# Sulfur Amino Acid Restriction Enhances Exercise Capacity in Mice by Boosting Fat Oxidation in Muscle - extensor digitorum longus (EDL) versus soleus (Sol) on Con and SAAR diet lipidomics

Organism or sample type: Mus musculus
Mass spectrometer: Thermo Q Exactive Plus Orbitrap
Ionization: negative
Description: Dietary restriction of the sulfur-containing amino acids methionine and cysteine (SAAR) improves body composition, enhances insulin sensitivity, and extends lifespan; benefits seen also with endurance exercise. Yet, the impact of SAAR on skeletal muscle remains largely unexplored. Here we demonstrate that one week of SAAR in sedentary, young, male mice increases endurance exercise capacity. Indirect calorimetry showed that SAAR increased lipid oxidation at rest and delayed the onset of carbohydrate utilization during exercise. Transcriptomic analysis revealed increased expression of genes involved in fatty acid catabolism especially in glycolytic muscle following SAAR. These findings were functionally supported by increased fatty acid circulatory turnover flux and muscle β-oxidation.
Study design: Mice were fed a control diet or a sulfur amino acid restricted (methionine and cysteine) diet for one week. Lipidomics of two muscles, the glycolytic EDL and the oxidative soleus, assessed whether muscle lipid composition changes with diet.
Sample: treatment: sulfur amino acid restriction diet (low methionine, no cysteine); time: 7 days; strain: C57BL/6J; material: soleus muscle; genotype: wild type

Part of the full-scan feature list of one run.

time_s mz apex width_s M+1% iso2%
676 818.534 2.0e5 18 51 -
676 555.517 1.6e5 8 - -
676 436.299 1.5e5 10 - -
677 463.416 4.4e5 22 37 -
677 418.296 4.1e5 8 - -
677 310.275 2.8e5 8 - -
677 983.566 2.1e5 11 60 -
677 453.338 1.5e5 25 - -
679 257.819 4.5e5 59 - -
679 605.406 3.1e5 10 36 -
679 437.400 3.1e5 15 30 -
679 223.029 2.5e5 13 - -
680 822.529 6.3e5 32 48 18
680 501.408 5.7e5 11 31 27
680 468.089 4.3e5 11 32 61
680 528.427 3.7e5 11 33 -
680 776.488 2.3e5 18 51 -
680 547.434 2.3e5 8 25 -
680 453.395 1.7e5 20 - -
682 804.518 2.1e5 25 - -
682 418.332 1.4e5 7 - -
683 865.503 1.3e6 11 58 -
683 820.513 4.6e5 18 51 -
683 831.558 1.5e5 36 - -
684 817.503 9.7e5 10 47 14
684 535.473 8.4e5 15 33 -
684 323.296 8.1e5 13 22 -
684 769.503 4.0e5 11 46 -
684 598.469 2.2e5 15 43 -
686 626.272 8.2e5 10 28 -
686 389.270 4.7e5 11 30 -
686 481.463 2.8e5 10 28 -
686 841.504 2.3e5 8 57 -
686 709.010 2.0e5 67 - -
686 509.421 1.5e5 20 - -
686 628.568 1.5e5 7 - -
686 427.322 1.4e5 11 - -
687 311.296 1.2e6 42 21 -
687 355.286 8.2e5 22 25 -
687 655.422 5.8e5 20 46 11
689 539.504 5.8e5 8 45 -
689 908.602 5.4e5 10 53 17
689 969.860 5.0e5 10 70 24
689 561.487 3.0e5 8 45 -
689 430.090 1.9e5 7 - -
689 432.087 1.8e5 7 - -
689 327.207 1.6e5 8 - -
689 465.009 1.6e5 49 - -
689 515.258 1.4e5 10 - -
690 433.255 3.6e5 10 19 -
690 219.845 2.1e5 59 - -
690 607.422 1.7e5 11 50 -
690 779.591 1.5e5 60 - -
691 463.012 2.1e5 58 - -
691 782.498 1.6e5 21 47 -
691 395.317 1.3e5 8 - -
693 466.073 4.9e5 11 29 58
693 956.587 2.6e5 15 55 -
693 319.264 2.5e5 42 23 -
693 802.503 1.4e5 28 57 -
694 369.301 8.9e5 13 22 -
694 931.594 1.9e5 10 59 -
694 403.264 1.8e5 11 - -
696 778.503 4.9e5 17 44 -
696 509.458 4.3e5 11 36 -
696 867.519 2.3e5 11 57 -
696 343.264 1.8e5 16 33 -
697 593.515 3.0e5 23 44 -
697 745.503 2.2e5 13 54 -
697 487.328 1.9e5 60 - -
697 425.307 1.9e5 10 - -
697 762.510 1.7e5 13 52 -
697 542.442 1.3e5 10 - -
698 339.302 1.9e5 9 - -
698 259.816 1.7e5 59 - -
698 471.333 1.6e5 10 - -
698 406.278 1.5e5 10 - -
700 623.526 3.7e5 20 45 -
700 409.369 3.4e5 11 - -
700 411.385 1.7e5 10 - -
700 579.133 1.4e5 11 - -
701 806.534 9.6e5 10 50 15
701 565.521 3.6e5 11 37 -
701 523.401 2.0e5 11 35 -
701 628.517 1.4e5 13 - -
703 734.311 6.2e5 10 32 -
703 201.802 1.8e5 58 - -
704 337.312 4.2e5 13 23 -
704 595.531 3.5e5 11 42 -
704 357.280 1.4e5 17 - -
704 397.332 1.4e5 31 - -
706 876.598 7.1e5 17 48 20
706 860.591 7.0e5 45 37 9
706 693.472 1.7e5 10 38 -
707 760.494 1.6e5 11 45 -
707 553.448 1.3e5 14 42 -
710 915.548 6.7e5 11 61 21
710 896.566 4.6e5 13 53 -
711 918.521 1.8e5 11 66 -
711 830.498 1.5e5 11 80 29
713 518.243 7.9e5 8 39 13
713 474.286 2.7e5 13 - -
713 537.251 2.5e5 8 46 -
713 891.505 1.4e5 10 68 46
713 327.291 1.4e5 8 - -
714 771.519 1.2e6 10 44 12
714 385.169 5.2e5 10 27 16
714 439.215 4.0e5 11 38 -
714 911.503 2.5e5 6 76 39
714 840.623 2.5e5 51 - -
714 909.606 1.9e5 15 41 -
714 385.156 1.6e5 7 - -
714 495.219 1.3e5 10 - -
714 477.027 1.3e5 30 - -
715 454.939 2.1e5 7 - -
715 795.518 1.6e5 7 75 33
717 719.487 3.9e5 7 42 -
717 467.104 2.7e5 10 - -
717 774.529 2.5e5 6 - -
717 417.321 2.4e5 10 - -
717 769.502 2.2e5 6 - -
717 469.101 2.0e5 7 - -
717 407.314 1.9e5 6 - -
718 513.343 7.1e5 7 42 -
718 719.586 3.0e5 27 - -
720 402.301 1.1e6 11 31 -
720 567.240 8.9e5 6 - -
720 739.519 8.8e5 6 65 -
720 997.763 2.8e5 12 - -
721 416.317 1.2e6 12 - -
721 473.282 9.9e5 22 - -
721 734.310 9.2e5 10 24 -
721 457.143 6.5e5 8 - -
721 381.242 6.4e5 14 - -
721 523.473 6.2e5 7 - -
721 958.559 5.8e5 8 - -
721 468.186 4.9e5 14 - -
721 470.183 2.5e5 14 - -
722 459.143 1.2e6 12 - -
722 458.145 1.2e6 12 - -
722 828.518 1.1e6 6 - -
722 753.523 1.0e6 12 - -
722 455.146 9.5e5 12 - -
722 685.396 8.0e5 14 40 -
722 388.272 7.7e5 7 - -
722 220.147 7.7e5 17 - -
722 341.109 7.3e5 14 - -
722 977.773 7.2e5 14 - -
722 269.212 5.7e5 26 - -
722 692.401 3.3e5 11 - -
722 813.538 3.1e5 12 - -
722 814.538 3.1e5 10 - -
722 282.506 2.8e5 8 - -
722 523.400 2.7e5 14 - -
722 451.251 2.7e5 6 - -
722 607.530 2.5e5 14 - -
722 967.880 2.2e5 17 - -
722 468.149 2.0e5 11 - -
722 215.092 1.9e5 11 - -
724 613.539 9.3e5 7 - -
724 567.097 8.6e5 7 - -
724 653.535 8.3e5 10 - -
724 739.406 8.0e5 7 - -
724 563.504 7.9e5 11 31 -
724 321.210 7.8e5 7 - -
724 565.520 6.7e5 7 47 -
724 250.054 6.7e5 7 - -
724 814.503 6.4e5 8 - -
724 236.105 3.3e5 36 - -
724 605.491 3.2e5 11 - -
724 635.561 3.1e5 8 - -
724 699.576 2.8e5 11 - -
724 695.582 2.7e5 10 - -
724 223.029 2.5e5 14 - -
724 443.352 2.3e5 14 - -
724 747.649 1.8e5 15 - -
725 512.244 1.2e6 10 53 -
725 299.201 1.2e6 14 - -
725 279.163 9.8e5 8 - -
725 567.111 9.1e5 8 - -
725 287.994 9.1e5 300 - -
725 283.721 8.3e5 8 - -
725 581.514 8.0e5 10 34 -
725 857.518 7.2e5 10 41 -
725 567.970 7.0e5 10 - -
725 717.298 6.0e5 6 - -
725 609.546 5.7e5 7 - -
725 285.206 5.4e5 8 - -
725 881.518 3.3e5 15 - -
725 659.453 3.1e5 11 - -
725 602.482 3.1e5 8 - -
725 535.473 3.1e5 7 - -
725 309.102 3.1e5 14 - -
725 397.226 2.7e5 11 - -
725 333.280 2.5e5 11 - -
725 417.212 2.5e5 8 - -
725 242.176 2.5e5 15 - -
725 441.251 2.3e5 11 - -
726 477.430 9.1e5 6 36 -
726 509.494 6.7e5 14 - -
726 383.317 6.6e5 8 - -
726 367.241 5.8e5 7 - -
726 379.252 5.7e5 14 - -
726 395.244 5.1e5 17 - -
726 741.664 4.9e5 18 - -
726 732.294 4.7e5 6 - -
726 299.260 3.8e5 12 - -
726 978.778 3.3e5 10 - -
728 219.891 1.1e6 15 - -
728 460.145 6.4e5 8 - -
728 762.634 6.3e5 11 - -
728 457.368 4.7e5 7 - -
728 505.463 4.6e5 22 - -
728 833.518 4.2e5 15 - -
728 423.384 4.1e5 18 - -
728 621.547 3.5e5 17 - -
728 579.535 3.2e5 7 - -
729 221.889 1.0e6 8 - -
729 442.111 3.8e5 7 - -
729 223.886 3.6e5 7 - -
729 477.250 3.4e5 73 - -
729 754.527 3.3e5 14 - -
729 221.852 2.8e5 7 - -
729 575.505 2.5e5 8 - -
731 655.421 5.1e5 19 51 -
731 341.223 4.8e5 8 - -
731 560.447 2.7e5 8 - -
731 733.550 2.3e5 8 - -
731 323.295 2.1e5 6 - -
731 368.241 1.9e5 8 - -
731 723.614 1.6e5 6 - -
732 671.586 1.2e6 11 45 38
732 273.135 1.1e6 10 - -
732 451.343 7.3e5 10 32 -
732 919.881 4.9e5 6 68 -
732 816.519 4.4e5 10 - -
732 688.268 3.2e5 4 - -
732 381.229 2.9e5 10 - -
732 806.498 2.9e5 10 - -
732 463.345 2.6e5 7 - -
732 499.363 1.9e5 11 - -
732 583.420 1.8e5 11 - -
732 525.489 1.6e5 8 - -
732 207.139 1.5e5 60 - -
732 653.362 1.4e5 7 - -
733 734.310 7.1e5 11 30 -
733 859.535 4.3e5 11 - -
733 925.601 3.4e5 7 - -
733 582.417 2.8e5 7 - -
733 907.535 2.3e5 8 - -
733 621.371 2.0e5 10 - -
733 530.376 1.8e5 8 - -
733 455.353 1.5e5 34 - -
733 779.676 1.4e5 6 - -
733 611.526 1.3e5 8 - -
735 883.534 1.1e6 8 49 -
735 494.400 1.1e6 8 44 -
735 698.606 1.0e6 11 45 9
735 806.534 7.8e5 17 51 14
735 824.537 3.6e5 13 - -
735 939.850 3.3e5 8 59 -
735 595.567 3.2e5 7 - -
735 397.332 3.0e5 11 - -
735 615.442 3.0e5 11 51 -
735 987.620 2.9e5 7 58 -
735 750.305 2.6e5 10 - -
735 908.602 2.2e5 6 48 -
735 219.845 1.9e5 34 - -
735 557.397 1.6e5 8 - -
735 436.206 1.5e5 55 - -
735 421.330 1.4e5 18 - -
735 645.413 1.4e5 8 - -
735 351.327 1.4e5 50 - -
736 736.515 1.1e6 10 47 14
736 295.264 4.8e5 10 - -
736 793.503 4.1e5 8 48 -
736 255.822 3.8e5 35 - -
736 666.472 3.4e5 6 - -
736 257.819 3.2e5 34 - -
736 798.530 3.0e5 7 48 -
736 393.299 2.9e5 7 - -
736 596.568 2.4e5 10 - -
736 795.592 2.2e5 14 65 -
736 484.343 2.0e5 8 - -
736 201.802 2.0e5 36 - -
736 778.595 1.4e5 27 - -
738 827.506 2.0e5 7 - -
738 391.284 1.4e5 10 - -
739 597.564 5.8e5 10 40 -
739 951.525 5.4e5 10 53 41
739 809.518 3.3e5 13 - -
739 359.296 2.0e5 18 - -
740 790.503 7.6e5 11 44 13
740 372.317 7.0e5 11 - -
740 349.269 4.5e5 8 25 30
740 427.246 4.1e5 8 33 46
740 413.217 3.8e5 11 29 -
740 263.950 3.7e5 14 - -
740 600.485 3.2e5 8 38 -
740 369.210 3.0e5 8 - -
740 375.290 3.0e5 10 - -
740 454.265 3.0e5 8 32 -
740 469.294 1.9e5 8 - -
740 735.270 1.8e5 7 - -
740 954.494 1.8e5 7 48 -
740 374.293 1.8e5 8 - -
740 904.571 1.6e5 13 54 -
740 298.157 1.5e5 17 - -
740 265.947 1.4e5 10 - -
740 708.251 1.4e5 7 - -
740 387.309 1.4e5 8 - -
740 967.755 1.3e5 11 - -
742 804.519 1.1e6 17 49 -
742 732.295 1.0e6 10 31 -
742 640.517 3.2e5 13 40 -
742 496.312 2.3e5 11 - -
742 613.499 1.8e5 10 47 -
742 627.573 1.7e5 7 - -
742 419.296 1.3e5 11 - -
743 543.455 9.1e5 8 35 28
743 570.474 8.9e5 10 35 -
743 639.262 2.7e5 10 58 60
745 773.534 8.1e5 13 52 18
745 786.530 6.9e5 20 - -
745 577.520 6.8e5 15 40 -
745 479.447 2.3e5 18 34 -
745 842.535 1.9e5 13 57 -
745 446.328 1.6e5 11 - -
745 589.482 1.5e5 10 - -
746 484.306 8.1e5 10 26 -
746 383.317 5.5e5 28 24 -
746 810.527 4.0e5 15 45 -
747 446.364 1.2e6 8 33 -
747 924.598 4.8e5 11 - -
747 832.513 4.5e5 13 - -
747 422.320 3.9e5 8 27 34
747 464.294 2.2e5 8 - -
747 523.510 2.1e5 11 41 -
747 670.615 1.6e5 8 58 -
747 604.174 1.4e5 7 - -
749 771.519 8.7e5 14 46 -
749 884.539 5.6e5 11 - -
749 896.567 5.4e5 8 63 16
749 820.514 4.5e5 11 47 -
749 605.377 3.6e5 10 46 -
749 337.236 1.5e5 52 - -
749 551.469 1.5e5 31 - -
749 521.374 1.4e5 8 - -
750 816.519 5.6e5 11 58 -
750 417.301 5.2e5 10 27 -
750 807.537 3.3e5 20 - -
750 930.586 2.9e5 10 60 -
750 709.433 2.5e5 8 38 -
750 283.118 1.7e5 31 - -
750 795.518 1.6e5 8 63 -
750 871.535 1.4e5 10 73 -
752 655.422 3.6e5 10 46 -
752 997.581 2.5e5 10 54 39
752 880.572 1.8e5 11 49 -
753 831.535 2.5e5 11 - -
753 882.529 1.5e5 15 - -
754 835.535 1.2e6 17 - -
754 365.343 7.0e5 11 28 -
754 721.647 3.4e5 11 49 -
754 575.236 3.0e5 10 43 -
754 780.594 2.4e5 17 29 -
754 844.534 2.4e5 11 45 -
754 940.548 2.2e5 14 47 68
754 430.332 2.2e5 8 - -
754 549.379 1.8e5 10 - -
754 738.485 1.3e5 11 - -
756 551.504 4.4e5 10 36 -
756 724.622 3.0e5 14 40 -
756 800.522 2.7e5 8 46 -
756 414.302 1.6e5 10 - -
756 397.312 1.4e5 10 - -
757 434.309 1.1e6 10 27 -
757 411.348 4.3e5 11 27 -
757 697.603 2.2e5 11 - -
757 858.529 2.2e5 14 - -
757 794.499 1.8e5 10 - -
757 459.188 1.3e5 10 - -
759 951.576 1.2e6 10 63 48
759 734.310 1.1e6 10 33 -
759 975.620 6.3e5 10 63 -
759 379.283 5.6e5 8 26 -
759 375.291 3.0e5 10 - -
759 846.530 2.7e5 10 56 -
759 635.563 2.7e5 29 44 -
759 737.285 1.8e5 8 - -
759 829.569 1.6e5 11 - -
759 335.296 1.5e5 11 - -
759 710.266 1.5e5 8 - -
760 521.494 9.4e5 11 43 -
760 978.594 4.9e5 10 65 24
760 750.305 3.9e5 10 28 -
760 537.416 2.6e5 11 39 -
760 814.552 2.4e5 14 - -
760 658.277 1.8e5 8 - -
760 584.490 1.6e5 10 - -
